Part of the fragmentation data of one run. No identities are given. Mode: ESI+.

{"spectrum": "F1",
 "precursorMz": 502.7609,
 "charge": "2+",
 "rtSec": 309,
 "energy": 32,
 "mz_array": [502.7595, 116.0707, 129.1024, 86.0964, 110.0715, 445.2275, 431.2320, 70.0653, 84.0808, 861.4555, 84.0447, 889.4611, 147.0764, 445.7335, 72.0809, 130.0503, 431.7319, 240.1352, 650.3195, 765.3870, 748.3719, 776.3666],
 "intensity_array": [1.000, 0.402, 0.234, 0.183, 0.170, 0.164, 0.146, 0.128, 0.111, 0.075, 0.067, 0.064, 0.062, 0.049, 0.047, 0.044, 0.043, 0.040, 0.039, 0.039, 0.037, 0.032]}

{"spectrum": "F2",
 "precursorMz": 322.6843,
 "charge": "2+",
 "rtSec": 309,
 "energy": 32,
 "mz_array": [129.1023, 86.0964, 84.0807, 218.8686, 110.0606, 211.1093, 84.0445, 277.0975, 258.8637, 308.9018, 132.1024, 82.0650, 240.1369, 127.0858, 258.6537, 291.1698, 322.6802, 116.0700, 100.0751, 102.0541, 305.1606, 302.7500],
 "intensity_array": [1.000, 0.930, 0.506, 0.479, 0.405, 0.333, 0.296, 0.293, 0.292, 0.277, 0.272, 0.252, 0.219, 0.203, 0.196, 0.194, 0.183, 0.180, 0.162, 0.156, 0.151, 0.139]}

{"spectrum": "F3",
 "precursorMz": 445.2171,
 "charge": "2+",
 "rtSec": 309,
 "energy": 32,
 "mz_array": [129.1023, 72.0808, 84.0446, 84.0808, 110.0719, 70.0286, 445.2176, 240.1340, 489.2681, 86.0966, 226.1202, 380.6946, 101.0711, 118.0871, 130.0499, 88.0393, 145.0619, 87.0557, 355.1612, 436.2127, 372.1848, 239.1500],
 "intensity_array": [1.000, 0.949, 0.581, 0.557, 0.363, 0.359, 0.349, 0.339, 0.270, 0.265, 0.251, 0.242, 0.232, 0.218, 0.208, 0.204, 0.193, 0.183, 0.162, 0.148, 0.147, 0.147]}

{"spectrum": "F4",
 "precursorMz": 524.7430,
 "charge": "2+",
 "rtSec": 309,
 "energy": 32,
 "mz_array": [524.7427, 110.0713, 84.0808, 129.1023, 84.0445, 86.0965, 136.0753, 518.5932, 518.9237, 509.7392, 101.0710, 88.0394, 147.0773, 156.0772, 133.0607, 575.2862, 160.0347, 130.0502, 682.3693, 622.3239, 622.6545, 105.0658],
 "intensity_array": [1.000, 0.521, 0.341, 0.318, 0.233, 0.220, 0.156, 0.129, 0.118, 0.103, 0.101, 0.094, 0.092, 0.091, 0.091, 0.086, 0.077, 0.076, 0.072, 0.071, 0.069, 0.068]}

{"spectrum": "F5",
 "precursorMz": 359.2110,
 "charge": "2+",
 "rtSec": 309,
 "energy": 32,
 "mz_array": [84.0808, 120.0804, 129.1029, 72.0804, 313.0546, 84.0443, 302.7885, 142.9591, 85.7042],
 "intensity_array": [1.000, 0.982, 0.934, 0.833, 0.763, 0.577, 0.483, 0.464, 0.411]}

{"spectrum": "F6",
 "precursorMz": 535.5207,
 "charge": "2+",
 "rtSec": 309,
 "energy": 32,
 "mz_array": [86.0965, 84.0445, 185.1650, 110.0715, 102.0551, 129.1023, 130.0501, 147.0765, 84.0809, 101.0710, 136.0757, 140.0706, 213.1600, 596.6981, 195.0839, 600.0573, 203.1021, 231.0974, 310.1395, 185.0920, 596.9012, 226.1204],
 "intensity_array": [1.000, 0.629, 0.536, 0.516, 0.357, 0.294, 0.279, 0.266, 0.255, 0.244, 0.242, 0.192, 0.151, 0.138, 0.136, 0.126, 0.123, 0.122, 0.116, 0.111, 0.111, 0.108]}

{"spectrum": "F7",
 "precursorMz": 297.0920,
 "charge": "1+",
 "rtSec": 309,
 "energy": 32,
 "mz_array": [283.0302, 281.0509, 297.0946, 265.0200, 266.9946, 73.0468, 91.0575, 285.0449, 225.0437, 248.9901, 86.0965, 208.8836, 207.0374, 136.0816, 229.1036],
 "intensity_array": [1.000, 0.801, 0.580, 0.354, 0.339, 0.235, 0.095, 0.090, 0.090, 0.078, 0.028, 0.028, 0.027, 0.022, 0.021]}

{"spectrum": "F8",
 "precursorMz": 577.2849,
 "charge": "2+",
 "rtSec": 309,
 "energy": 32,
 "mz_array": [110.0714, 86.0962, 577.2867, 84.0446, 201.1232, 129.1023, 187.1449, 84.0810, 791.0576, 101.0707, 584.5954, 136.0756, 126.0550, 876.3825, 130.0493, 138.0543, 697.6403, 186.0795, 204.0867, 144.0646, 147.0762, 791.3712],
 "intensity_array": [1.000, 0.556, 0.546, 0.529, 0.475, 0.340, 0.318, 0.266, 0.206, 0.206, 0.186, 0.175, 0.173, 0.158, 0.145, 0.136, 0.136, 0.130, 0.127, 0.125, 0.122, 0.111]}

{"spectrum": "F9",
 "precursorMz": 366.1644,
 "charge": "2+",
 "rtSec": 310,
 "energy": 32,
 "mz_array": [72.0810, 110.0718, 335.1698, 84.0444, 186.1238, 433.2009, 156.0775, 154.0493, 392.6848, 442.2153, 102.0555, 127.0869, 70.0657, 354.8331, 86.0971, 130.0507, 442.7228, 141.1025, 335.6708, 235.1101, 267.0570, 251.1410],
 "intensity_array": [1.000, 0.741, 0.556, 0.520, 0.479, 0.412, 0.380, 0.378, 0.362, 0.335, 0.276, 0.242, 0.242, 0.229, 0.225, 0.220, 0.190, 0.183, 0.172, 0.142, 0.137, 0.134]}

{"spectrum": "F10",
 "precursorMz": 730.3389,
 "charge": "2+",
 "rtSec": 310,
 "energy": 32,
 "mz_array": [110.0714, 687.3312, 185.1643, 129.1025, 147.0766, 130.0502, 156.0773, 101.0711, 903.1183, 657.2931, 860.4296, 936.5041, 189.0890, 860.0953, 284.1644, 102.0555, 903.4703, 677.3419, 213.0952, 266.1281, 226.1213, 213.1620],
 "intensity_array": [1.000, 0.457, 0.423, 0.411, 0.342, 0.289, 0.245, 0.223, 0.220, 0.220, 0.208, 0.207, 0.184, 0.179, 0.157, 0.157, 0.143, 0.143, 0.139, 0.136, 0.131, 0.128]}

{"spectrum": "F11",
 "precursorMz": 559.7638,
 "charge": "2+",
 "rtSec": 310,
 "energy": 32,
 "mz_array": [86.0963, 110.0717, 84.0445, 185.1656, 129.1022, 84.0807, 136.0757, 102.0551, 101.0709, 147.0762, 130.0504, 140.0714, 213.1595, 215.1396, 185.0916, 195.0819, 225.0986, 184.1085, 559.7717, 310.1367, 213.0874, 622.1036],
 "intensity_array": [1.000, 0.934, 0.817, 0.465, 0.452, 0.410, 0.318, 0.311, 0.270, 0.239, 0.210, 0.194, 0.156, 0.126, 0.126, 0.126, 0.121, 0.121, 0.119, 0.113, 0.110, 0.109]}

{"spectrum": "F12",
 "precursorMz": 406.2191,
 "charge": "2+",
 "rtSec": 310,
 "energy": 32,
 "mz_array": [201.1235, 110.0715, 86.0965, 583.3206, 406.2192, 284.1716, 229.1182, 156.0765, 183.1131, 266.1607, 141.1023, 156.1026, 202.1265, 348.7054, 584.3210, 88.0394, 147.1129, 437.2147, 129.1021, 468.2928, 251.1509, 84.0807],
 "intensity_array": [1.000, 0.438, 0.358, 0.266, 0.154, 0.117, 0.116, 0.081, 0.078, 0.077, 0.076, 0.070, 0.069, 0.063, 0.060, 0.059, 0.052, 0.050, 0.048, 0.043, 0.040, 0.037]}

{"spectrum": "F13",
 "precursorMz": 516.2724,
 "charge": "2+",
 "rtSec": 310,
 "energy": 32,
 "mz_array": [507.2670, 129.1022, 332.1920, 507.7658, 102.0549, 140.0704, 84.0444, 261.1557, 84.0808, 431.2625, 147.1124, 86.0965, 471.1725, 226.1184, 185.0914, 259.0923, 184.1085, 213.0868, 470.1881, 130.0867, 544.3469, 72.0808],
 "intensity_array": [1.000, 0.559, 0.461, 0.428, 0.359, 0.291, 0.289, 0.242, 0.238, 0.233, 0.219, 0.193, 0.190, 0.190, 0.179, 0.173, 0.172, 0.171, 0.152, 0.152, 0.147, 0.146]}

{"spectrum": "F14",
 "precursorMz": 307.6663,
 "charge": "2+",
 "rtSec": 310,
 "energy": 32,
 "mz_array": [70.0653, 386.1782, 272.1360, 255.1084, 229.1560, 88.0395, 387.1810, 358.1820, 219.6080, 86.0965, 341.1582, 299.1489, 243.1570, 271.1525, 228.1239, 284.6652, 71.0687, 510.2643, 213.0886, 254.1264, 369.1513, 212.1043],
 "intensity_array": [1.000, 0.620, 0.182, 0.166, 0.118, 0.105, 0.100, 0.084, 0.073, 0.049, 0.042, 0.033, 0.031, 0.030, 0.028, 0.028, 0.027, 0.027, 0.022, 0.021, 0.021, 0.019]}

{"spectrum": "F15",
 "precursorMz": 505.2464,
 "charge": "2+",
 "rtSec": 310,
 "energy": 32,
 "mz_array": [505.2471, 70.0653, 110.0715, 129.1025, 201.1239, 84.0808, 147.0768, 130.0498, 86.0966, 376.1961, 84.0445, 643.7939, 207.1246, 120.0808, 235.1202, 517.2745, 493.2257, 170.0445, 231.1153, 490.2246, 496.7376, 327.6690],
 "intensity_array": [1.000, 0.431, 0.408, 0.310, 0.286, 0.191, 0.189, 0.187, 0.184, 0.161, 0.156, 0.127, 0.123, 0.115, 0.103, 0.090, 0.084, 0.082, 0.081, 0.079, 0.077, 0.074]}

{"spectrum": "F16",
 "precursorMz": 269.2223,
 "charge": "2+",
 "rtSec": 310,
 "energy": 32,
 "mz_array": [269.2195, 260.7087, 260.2063, 210.0812, 81.0697, 112.1119, 99.0801, 84.0807, 251.7014, 58.0654, 251.1989, 98.0971, 261.2089, 209.6585, 410.7841],
 "intensity_array": [1.000, 0.811, 0.456, 0.427, 0.421, 0.419, 0.364, 0.352, 0.280, 0.276, 0.241, 0.220, 0.184, 0.159, 0.157]}

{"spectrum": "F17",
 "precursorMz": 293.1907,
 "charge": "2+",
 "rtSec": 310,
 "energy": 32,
 "mz_array": [193.1389, 293.1917, 102.0913, 202.1076, 123.1166, 302.1972, 193.6412, 145.0502, 247.1098, 402.2162, 81.0700, 62.0602, 84.0809, 239.6047, 136.0756, 110.0718, 182.0812, 86.0965, 324.2183, 202.1469, 248.8994, 188.9097],
 "intensity_array": [1.000, 0.759, 0.537, 0.495, 0.368, 0.193, 0.186, 0.166, 0.097, 0.092, 0.091, 0.089, 0.088, 0.084, 0.082, 0.076, 0.075, 0.069, 0.060, 0.053, 0.052, 0.049]}

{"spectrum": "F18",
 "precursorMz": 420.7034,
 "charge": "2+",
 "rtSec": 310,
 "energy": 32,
 "mz_array": [129.1025, 399.2350, 110.0713, 70.0652, 128.0704, 84.0810, 84.0444, 213.1239, 86.0962, 231.1113, 341.1182, 152.1437, 120.0812, 82.0649, 235.1157, 411.7187, 100.0758, 145.0972, 116.0702, 129.0670, 136.0764, 186.0894],
 "intensity_array": [1.000, 0.815, 0.687, 0.510, 0.484, 0.479, 0.459, 0.370, 0.319, 0.268, 0.253, 0.231, 0.215, 0.176, 0.169, 0.155, 0.145, 0.144, 0.143, 0.142, 0.139, 0.113]}

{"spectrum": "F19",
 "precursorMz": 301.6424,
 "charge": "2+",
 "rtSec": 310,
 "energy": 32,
 "mz_array": [85.0284, 283.0481, 225.1142, 123.0810, 95.0853, 81.0699, 141.0905, 60.0815, 84.0442, 158.1193, 448.0304, 285.0276, 92.7897, 119.0180, 257.7765, 87.7984],
 "intensity_array": [1.000, 0.361, 0.331, 0.324, 0.298, 0.175, 0.168, 0.111, 0.096, 0.090, 0.088, 0.086, 0.082, 0.078, 0.077, 0.068]}

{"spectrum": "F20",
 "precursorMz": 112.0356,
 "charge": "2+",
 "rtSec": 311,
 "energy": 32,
 "mz_array": [112.0367, 70.0288, 84.0808, 96.0080, 68.0492, 70.0652, 95.0604, 84.0443, 56.0499, 67.0545, 95.0233, 69.0704, 94.0287, 94.0650, 95.0487],
 "intensity_array": [1.000, 0.763, 0.535, 0.529, 0.321, 0.293, 0.284, 0.201, 0.180, 0.155, 0.154, 0.154, 0.140, 0.128, 0.127]}

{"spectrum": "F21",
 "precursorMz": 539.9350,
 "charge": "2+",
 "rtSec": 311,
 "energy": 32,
 "mz_array": [110.0715, 84.0445, 129.1024, 84.0809, 86.0964, 212.1028, 101.0711, 167.0813, 553.7726, 195.0783, 102.0554, 130.0489, 225.0965, 721.7175, 147.0764, 187.0714, 722.0433, 87.0555, 610.3162, 83.0604, 141.1023, 184.1079],
 "intensity_array": [1.000, 0.642, 0.552, 0.512, 0.471, 0.226, 0.205, 0.153, 0.146, 0.127, 0.127, 0.115, 0.111, 0.095, 0.094, 0.093, 0.090, 0.088, 0.086, 0.086, 0.086, 0.086]}

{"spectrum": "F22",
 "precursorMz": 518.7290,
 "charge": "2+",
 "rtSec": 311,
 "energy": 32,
 "mz_array": [110.0715, 86.0965, 129.1024, 84.0809, 84.0445, 74.0601, 116.0710, 643.2848, 161.0919, 509.7270, 189.0869, 101.0714, 567.2514, 240.1348, 225.0998, 512.9167, 102.0553, 510.2264, 72.0812, 244.0946, 201.1254, 452.1950],
 "intensity_array": [1.000, 0.998, 0.722, 0.484, 0.413, 0.274, 0.265, 0.220, 0.201, 0.200, 0.177, 0.168, 0.152, 0.125, 0.124, 0.119, 0.116, 0.108, 0.108, 0.104, 0.103, 0.101]}

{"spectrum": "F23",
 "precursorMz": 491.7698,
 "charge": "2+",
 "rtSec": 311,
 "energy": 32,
 "mz_array": [116.0707, 129.1023, 491.7691, 84.0808, 867.4698, 70.0652, 420.2410, 86.0964, 240.1349, 434.2394, 229.1526, 754.3843, 425.7276, 868.4709, 420.7432, 195.1132, 411.7296, 222.1250, 434.7408, 186.0880, 152.1436, 628.3385],
 "intensity_array": [1.000, 0.433, 0.409, 0.191, 0.185, 0.168, 0.163, 0.128, 0.119, 0.099, 0.078, 0.076, 0.070, 0.061, 0.058, 0.050, 0.048, 0.047, 0.041, 0.041, 0.036, 0.035]}

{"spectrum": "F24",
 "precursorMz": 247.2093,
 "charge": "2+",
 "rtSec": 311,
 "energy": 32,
 "mz_array": [85.0284, 86.0318, 188.1000, 238.6961, 187.0962, 60.0810, 239.1955, 112.1129, 365.2860, 84.0799, 145.1053, 61.0846, 144.1051, 58.0654, 85.0645, 86.0686, 61.7962, 275.2012, 436.3531, 61.7894, 210.1661, 348.2571],
 "intensity_array": [1.000, 0.528, 0.356, 0.201, 0.123, 0.114, 0.056, 0.045, 0.042, 0.035, 0.032, 0.031, 0.025, 0.024, 0.023, 0.020, 0.016, 0.016, 0.014, 0.013, 0.012, 0.012]}

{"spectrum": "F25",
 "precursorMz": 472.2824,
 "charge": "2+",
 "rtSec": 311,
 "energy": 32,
 "mz_array": [86.0965, 185.1649, 129.1023, 84.0809, 731.4050, 110.0715, 213.1596, 70.0653, 72.0809, 147.0767, 84.0444, 216.0980, 130.0499, 585.3420, 732.4084, 101.0708, 87.0999, 186.1237, 197.1299, 130.0869, 105.0663, 69.0701],
 "intensity_array": [1.000, 0.611, 0.373, 0.345, 0.280, 0.254, 0.224, 0.221, 0.212, 0.179, 0.168, 0.089, 0.085, 0.080, 0.073, 0.071, 0.061, 0.057, 0.056, 0.053, 0.052, 0.051]}

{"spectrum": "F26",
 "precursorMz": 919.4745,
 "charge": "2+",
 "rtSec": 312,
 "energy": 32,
 "mz_array": [919.4810, 755.8699, 756.3597, 129.1022, 197.1291, 187.1440, 215.1390, 812.4215, 910.9717, 1510.7225, 261.1555, 332.1941, 216.0983, 310.2128, 756.8484, 910.4747, 747.3558, 295.1406, 1511.7208, 142.1228, 911.4653, 313.1502],
 "intensity_array": [1.000, 0.203, 0.131, 0.100, 0.093, 0.081, 0.078, 0.060, 0.051, 0.051, 0.049, 0.049, 0.042, 0.034, 0.034, 0.034, 0.034, 0.033, 0.032, 0.030, 0.028, 0.028]}

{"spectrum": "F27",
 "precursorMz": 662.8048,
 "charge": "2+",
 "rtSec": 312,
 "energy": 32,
 "mz_array": [136.0759, 234.1087, 147.0767, 662.8035, 130.0501, 221.0924, 129.1024, 1091.5027, 217.0820, 102.0549, 1178.5431, 350.1359, 576.3010, 193.0985, 704.3583, 101.0710, 240.1340, 975.4692, 1092.5013, 148.0766, 110.0712, 119.0492],
 "intensity_array": [1.000, 0.553, 0.494, 0.475, 0.310, 0.246, 0.209, 0.180, 0.131, 0.128, 0.110, 0.109, 0.106, 0.104, 0.101, 0.095, 0.095, 0.093, 0.091, 0.088, 0.084, 0.084]}

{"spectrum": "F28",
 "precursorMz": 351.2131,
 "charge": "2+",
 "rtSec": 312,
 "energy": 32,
 "mz_array": [72.0809, 261.1557, 197.1286, 129.1022, 360.2243, 86.0965, 459.2925, 215.1393, 147.1129, 84.0444, 84.0808, 226.1184, 244.1292, 230.1494, 171.1491, 130.0868, 209.0918, 102.0550, 324.1927, 225.1241, 243.1404, 296.1965],
 "intensity_array": [1.000, 0.505, 0.446, 0.393, 0.377, 0.313, 0.218, 0.207, 0.203, 0.163, 0.156, 0.146, 0.144, 0.132, 0.111, 0.104, 0.099, 0.099, 0.092, 0.081, 0.080, 0.072]}

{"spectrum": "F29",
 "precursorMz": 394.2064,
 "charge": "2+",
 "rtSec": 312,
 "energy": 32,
 "mz_array": [201.1234, 559.2983, 86.0965, 460.2179, 110.0722, 84.0447, 84.0809, 229.1189, 88.0398, 560.2964, 129.1030, 183.1142, 120.0809, 70.0654, 156.1023, 202.1292, 502.2762, 141.1021, 72.0816, 354.1632, 388.5201, 112.7038],
 "intensity_array": [1.000, 0.411, 0.268, 0.161, 0.136, 0.109, 0.103, 0.101, 0.098, 0.087, 0.086, 0.084, 0.073, 0.072, 0.064, 0.064, 0.063, 0.062, 0.037, 0.035, 0.031, 0.031]}

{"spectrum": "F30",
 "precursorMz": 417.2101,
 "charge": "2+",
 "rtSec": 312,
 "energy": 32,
 "mz_array": [110.0714, 417.2101, 201.1220, 84.0809, 86.0966, 129.1014, 366.1259, 156.0767, 408.2057, 468.2940, 72.0807, 147.1128, 408.7009, 186.1232, 88.0394, 227.1369, 605.2952, 84.0445, 130.0852, 362.1783, 229.1185, 519.7505],
 "intensity_array": [1.000, 0.699, 0.433, 0.386, 0.303, 0.302, 0.234, 0.226, 0.224, 0.146, 0.141, 0.136, 0.124, 0.116, 0.102, 0.101, 0.086, 0.083, 0.082, 0.078, 0.076, 0.074]}

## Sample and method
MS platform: Thermo Q Exactive HF-X Orbitrap
Run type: pooled QC
Sample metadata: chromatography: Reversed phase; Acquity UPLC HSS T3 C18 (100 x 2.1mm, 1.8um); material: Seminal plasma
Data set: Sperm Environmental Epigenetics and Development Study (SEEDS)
